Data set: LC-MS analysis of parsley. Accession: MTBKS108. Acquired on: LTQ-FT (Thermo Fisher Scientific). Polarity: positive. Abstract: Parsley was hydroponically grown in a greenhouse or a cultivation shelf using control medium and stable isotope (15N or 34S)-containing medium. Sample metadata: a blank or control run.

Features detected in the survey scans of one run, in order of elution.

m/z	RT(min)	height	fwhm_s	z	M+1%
517.4697	98.70	5.0e3	27	-	-
443.3342	98.70	5.0e3	18	-	-
502.6056	98.73	1.2e4	15	-	-
658.5101	98.73	7.5e3	54	-	-
341.2504	98.77	7.4e3	11	-	-
749.4234	98.77	6.2e3	45	-	-
448.2596	98.77	5.6e3	15	-	-
482.4048	98.77	4.4e3	31	-	-
674.5941	98.77	4.3e3	60	-	-
501.0132	98.77	4.2e3	25	-	-
1382.1245	98.80	1.4e4	12	-	-
644.4950	98.80	1.1e4	23	1	40
473.3447	98.80	6.3e3	31	-	-
1251.1534	98.80	4.9e3	21	-	-
619.4394	98.84	9.5e3	52	-	-
310.3103	98.84	5.3e3	13	-	-
575.4109	98.84	4.5e3	25	-	-
566.3750	98.84	4.1e3	31	-	-
460.7243	98.87	8.3e3	36	-	-
449.3802	98.87	5.0e3	75	-	-
422.2997	98.87	4.4e3	23	-	-
421.2586	98.87	4.3e3	14	-	-
443.2406	98.91	7.6e3	19	-	-
789.8344	98.94	1.5e4	16	-	-
371.1012	98.94	9.4e3	39	-	-
425.3009	98.94	8.0e3	12	-	-
310.3101	98.94	7.1e3	25	-	-
283.2825	98.98	8.6e3	29	-	-
790.5889	98.98	8.5e3	35	-	-
271.1878	98.98	4.1e3	12	-	-
253.0859	99.01	1.7e4	12	-	-
449.9420	99.01	6.0e3	91	-	-
297.0817	99.01	5.7e3	17	-	-
605.4226	99.01	4.0e3	12	-	-
371.1010	99.08	1.3e4	11	-	-
328.2728	99.08	8.0e3	17	-	-
341.2506	99.08	7.0e3	19	-	-
264.0897	99.08	5.1e3	17	-	-
518.5884	99.08	4.4e3	13	-	-
425.2944	99.11	1.1e4	21	-	-
368.5898	99.11	9.8e3	34	-	-
609.5344	99.11	5.6e3	40	-	-
628.1942	99.11	4.9e3	23	-	-
443.3345	99.11	4.8e3	31	-	-
327.6252	99.11	4.5e3	73	-	-
600.4681	99.15	1.3e4	23	1	42
614.4840	99.15	1.1e4	57	1	44
450.2233	99.15	6.0e3	44	-	-
127.3363	99.15	5.2e3	11	-	-
445.1195	99.15	4.7e3	27	-	-
583.4422	99.15	4.6e3	13	-	-
253.0859	99.18	1.5e4	17	-	-
297.0825	99.18	1.2e4	21	-	-
936.6195	99.18	8.5e3	15	-	-
470.3475	99.18	6.3e3	19	-	-
628.4993	99.18	5.8e3	42	-	-
1105.7255	99.22	1.4e4	46	-	-
460.7380	99.22	1.2e4	21	-	-
463.1304	99.22	8.2e3	23	-	-
355.0697	99.22	5.5e3	23	-	-
264.0901	99.22	5.5e3	11	-	-
223.0635	99.22	4.9e3	17	-	-
1382.1801	99.26	1.2e4	11	-	-
605.4238	99.26	8.2e3	21	-	-
198.1851	99.26	8.0e3	21	-	-
614.3491	99.26	8.0e3	10	-	-
341.2505	99.26	7.0e3	34	-	-
394.9133	99.33	1.4e4	14	-	-
371.1012	99.33	1.3e4	19	-	-
460.7286	99.33	1.2e4	21	-	-
451.0697	99.33	6.7e3	114	-	-
220.2422	99.33	5.1e3	27	-	-
517.9665	99.33	4.3e3	17	-	-
610.1845	99.33	4.2e3	13	-	-
310.3103	99.36	8.6e3	29	-	-
752.5543	99.36	5.0e3	23	-	-
614.2873	99.39	1.4e4	10	-	-
1105.7039	99.39	8.4e3	10	-	-
750.9869	99.39	6.4e3	27	-	-
345.2819	99.39	5.9e3	52	-	-
394.9055	99.39	5.8e3	12	-	-
879.6445	99.39	5.4e3	35	-	-
556.4425	99.43	1.0e4	29	-	-
1382.1625	99.46	1.4e4	10	-	-
460.7442	99.46	1.2e4	44	-	-
921.4631	99.46	1.1e4	21	-	-
350.2662	99.46	1.1e4	15	-	-
561.3973	99.46	9.9e3	17	-	-
668.6100	99.50	1.2e4	91	-	-
310.3104	99.50	8.5e3	17	-	-
706.5836	99.50	6.1e3	62	-	-
359.7382	99.50	4.6e3	17	-	-
489.2272	99.53	6.5e3	13	-	-
481.5641	99.53	5.5e3	21	-	-
915.5333	99.57	1.5e4	29	-	-
655.5513	99.57	1.1e4	106	-	-
283.2825	99.57	1.0e4	36	-	-
350.2665	99.57	1.0e4	17	-	-
539.4151	99.57	5.1e3	27	-	-
355.3026	99.57	4.6e3	13	-	-
328.2845	99.61	1.6e4	31	-	-
584.4733	99.61	4.9e3	46	-	-
991.7365	99.61	4.2e3	21	-	-
425.3066	99.64	1.2e4	17	-	-
368.6039	99.64	1.1e4	14	-	-
450.2231	99.64	6.0e3	8	-	-
558.5847	99.64	5.8e3	50	-	-
497.3740	99.64	5.5e3	11	-	-
521.4685	99.64	5.2e3	21	-	-
702.2136	99.64	4.9e3	8	-	-
837.2163	99.64	4.6e3	15	-	-
688.5715	99.64	4.4e3	18	-	-
747.5199	99.64	4.2e3	42	-	-
502.6466	99.67	1.1e4	17	-	-
691.1333	99.67	9.2e3	19	-	-
368.5992	99.67	8.4e3	25	-	-
561.3976	99.67	7.9e3	16	1	57
1251.1507	99.67	6.5e3	46	-	-
694.6347	99.67	5.3e3	15	-	-
440.2675	99.67	4.6e3	38	-	-
949.8291	99.67	4.2e3	33	-	-
835.6189	99.71	1.0e4	48	1	36
716.3334	99.71	4.8e3	33	-	-
127.3362	99.74	4.3e3	17	-	-
614.2980	99.78	1.5e4	23	-	-
552.8686	99.78	1.4e4	14	-	-
691.0843	99.78	1.2e4	27	-	-
789.7988	99.78	6.5e3	25	-	-
510.4927	99.78	4.5e3	21	-	-
495.3893	99.81	9.5e3	16	-	-
654.5382	99.84	8.1e3	43	-	-
733.5068	99.84	5.6e3	17	-	-
747.8661	99.88	4.1e3	15	-	-
517.3713	99.91	1.5e4	19	-	-
512.4158	99.91	1.1e4	31	-	-
938.8654	99.91	9.2e3	38	-	-
666.5819	99.91	7.6e3	70	-	-
1250.1488	99.91	6.4e3	46	-	-
640.6064	99.91	4.7e3	13	-	-
1266.1324	99.95	4.5e3	15	-	-
1382.1538	99.98	1.4e4	21	-	-
653.5720	99.98	1.3e4	71	1	45
502.6149	99.98	1.0e4	15	-	-
465.3784	99.98	7.0e3	11	-	-
967.8394	99.98	4.3e3	27	-	-
368.5883	100.02	9.9e3	10	-	-
691.0751	100.02	5.8e3	15	-	-
915.5336	100.06	1.6e4	43	-	-
425.3082	100.09	1.1e4	55	-	-
531.3867	100.09	1.1e4	52	-	-
923.6721	100.09	7.0e3	21	-	-
701.5741	100.09	4.2e3	21	-	-
691.1328	100.12	1.7e4	12	-	-
487.3602	100.12	1.6e4	12	-	-
310.3105	100.12	1.2e4	14	-	-
966.8248	100.12	8.8e3	41	-	-
1264.1297	100.12	8.7e3	43	-	-
465.3786	100.12	8.3e3	30	-	-
674.5940	100.12	6.3e3	31	-	-
518.3749	100.12	4.5e3	25	-	-
350.2664	100.16	1.7e4	14	-	-
804.6045	100.16	1.3e4	32	-	-
451.3633	100.16	1.2e4	14	-	-
546.5969	100.16	1.1e4	18	-	-
916.5377	100.16	1.1e4	49	-	-
343.2661	100.16	9.2e3	10	-	-
922.6693	100.16	7.0e3	44	-	-
669.5299	100.16	5.9e3	17	-	-
644.4956	100.16	5.3e3	27	-	-
713.5761	100.16	4.7e3	10	-	-
468.3896	100.19	1.7e4	16	-	-
1348.9181	100.19	1.6e4	31	-	-
695.4992	100.19	1.3e4	49	-	-
271.1877	100.19	9.6e3	14	-	-
671.5455	100.19	9.2e3	31	-	-
1121.0129	100.19	9.0e3	10	-	-
556.4421	100.19	8.0e3	18	-	-
358.3676	100.19	7.7e3	26	-	-
668.5992	100.19	7.0e3	18	-	-
643.5697	100.19	6.3e3	35	-	-
795.5458	100.22	1.3e4	22	-	-
892.6580	100.22	9.0e3	16	-	-
451.3623	100.22	9.0e3	18	-	-
883.5972	100.22	8.7e3	26	-	-
614.3738	100.22	7.5e3	20	-	-
844.0873	100.22	7.5e3	18	-	-
371.1013	100.22	7.2e3	43	-	-
327.6254	100.22	7.1e3	22	-	-
637.5406	100.22	6.8e3	22	-	-
460.7443	100.25	1.6e4	33	-	-
642.5760	100.25	1.1e4	29	-	-
619.4392	100.25	1.0e4	22	-	-
641.5549	100.25	9.0e3	33	-	-
341.2506	100.25	8.1e3	51	-	-
327.6304	100.25	6.1e3	35	-	-
639.5353	100.25	4.2e3	33	-	-
443.3342	100.29	1.5e4	32	-	-
879.6442	100.29	1.3e4	26	-	-
283.2822	100.29	1.3e4	16	-	-
736.5435	100.29	1.3e4	32	-	-
